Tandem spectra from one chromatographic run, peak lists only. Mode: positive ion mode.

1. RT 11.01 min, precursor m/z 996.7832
975.8421	100
911.8063	35
996.7877	16
699.6279	10
979.8685	6
599.5037	4
938.8258	3

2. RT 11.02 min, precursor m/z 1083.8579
1034.9110	100
195.0351	25
1083.8488	20
1017.8860	9
713.6492	9
911.8128	6
996.9015	6
651.5353	6
687.6278	5
735.6321	5
996.7938	5
685.6119	4
737.6456	4
623.5037	2
975.8470	2

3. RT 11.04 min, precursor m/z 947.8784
947.8809	100
937.8237	39
648.6024	13
647.5981	6
620.5698	4
604.5399	4
632.5714	4
603.5361	3
619.5685	3
631.5660	2
59.0630	2
674.6185	1
646.5870	1
660.6044	1
930.8640	1
944.8815	1

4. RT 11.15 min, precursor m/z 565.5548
565.5560	100
563.5386	36
371.0545	15
195.0360	5
329.0090	2
57.0730	2
71.0872	1
563.7676	1
310.9977	1
309.3149	1
353.0423	1
85.1015	1
239.2366	1

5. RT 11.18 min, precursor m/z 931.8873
895.8112	100
869.7959	10
632.5714	2

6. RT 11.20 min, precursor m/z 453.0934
259.0648	100
217.0172	26
453.0948	18

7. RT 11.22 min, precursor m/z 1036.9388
1036.9299	100
977.8554	32
715.6615	11
1019.9047	9
625.5201	4
689.6432	4
687.6285	4
651.5358	3
737.6453	3
739.6619	2
763.6646	2
653.5521	1
735.6284	1
1033.6427	1
287.2371	1
713.6473	1
1001.8904	1

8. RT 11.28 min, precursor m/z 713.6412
689.6418	100
713.6438	71
663.6298	30
663.4496	3

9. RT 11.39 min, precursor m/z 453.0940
259.0649	100
217.0175	31
453.0944	24

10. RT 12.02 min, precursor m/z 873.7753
873.7761	100
576.5066	24
600.5068	15
575.5040	12
856.7489	10
599.5037	6
574.4904	4
602.5240	3
573.4890	2
578.5228	1
601.5190	1
679.9813	1
838.7415	1
871.0106	1
577.5189	1
552.5068	1
263.2373	1

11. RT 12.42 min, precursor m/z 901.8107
901.8040	100
602.5222	25
604.5372	17
601.5191	12
603.5343	8
884.7803	6
600.5053	4
599.5040	2
621.4853	1
866.7684	1
898.9460	1
628.5374	1

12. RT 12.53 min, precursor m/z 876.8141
876.8015	100
577.5184	39
603.5339	31
575.5035	10
579.5322	10
576.5074	3
602.5214	3
578.5219	3
859.7736	2
605.5477	1
874.0336	1
601.5196	1

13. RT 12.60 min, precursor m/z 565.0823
371.0543	100
195.0352	24
329.0070	14
565.0828	8
310.9966	5
268.9493	3
353.0435	2

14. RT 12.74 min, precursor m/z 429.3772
429.3732	100
371.0551	99
195.0355	48
165.0903	22
329.0070	16
310.9977	7
235.0680	7
268.9502	5
193.0556	4
163.1108	4
191.1064	3
353.0432	3
205.1221	3
237.0847	3
193.0200	3
177.0904	2
149.0958	2
234.9906	2

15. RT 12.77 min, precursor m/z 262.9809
262.9808	100
104.9924	41
180.9771	12
161.0650	11
143.0550	9
203.1135	9
101.0098	5
220.9744	5
198.9902	5
180.0164	5
203.0755	4
195.0374	3
181.0341	3
162.0070	3
161.0312	3
179.0415	3
101.9491	2
143.0184	2

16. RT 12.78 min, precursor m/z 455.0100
455.0114	100
238.9996	77
262.9808	32
261.1158	10
261.0700	4
217.0186	4
260.0657	2
203.1102	2
263.0770	2
180.9775	2
203.0756	2
259.0674	2
263.1148	2
161.0661	2

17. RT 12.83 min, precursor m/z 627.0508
238.9995	100
433.0264	79
393.0349	39
609.0482	34
240.1350	19
217.0181	16
627.0445	16
584.9432	5
240.1722	4
450.9770	4
566.8489	4
496.9542	4
240.0057	4
566.9593	4
456.9279	3
484.9666	3
454.8902	3
195.0346	3

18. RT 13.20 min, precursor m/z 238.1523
196.0392	100
195.0358	55
238.1558	39
136.9302	31
116.9671	22
196.1446	16
196.1070	15
196.9164	12
154.0967	11
117.9714	11
84.0822	8
154.9397	8
154.0612	6
214.9922	5
169.8925	5
155.0811	5
151.0841	5
137.0346	5

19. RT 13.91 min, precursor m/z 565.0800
371.0542	100
195.0352	31
329.0066	16
565.0845	7
310.9943	6
353.0450	4
268.9509	3

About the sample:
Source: Rattus norvegicus
Preparation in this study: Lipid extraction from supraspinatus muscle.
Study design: Rats received bilateral rotator cuff tears of the supraspinatus muscle. Muscle lipidomes were profiled at 0, 10, 30 and 60 days after surgery to follow changes over time.
Time: 30 days after surgery
Setting: right shoulder
Material: supraspinatus muscle
Health: rotator cuff tear
Title: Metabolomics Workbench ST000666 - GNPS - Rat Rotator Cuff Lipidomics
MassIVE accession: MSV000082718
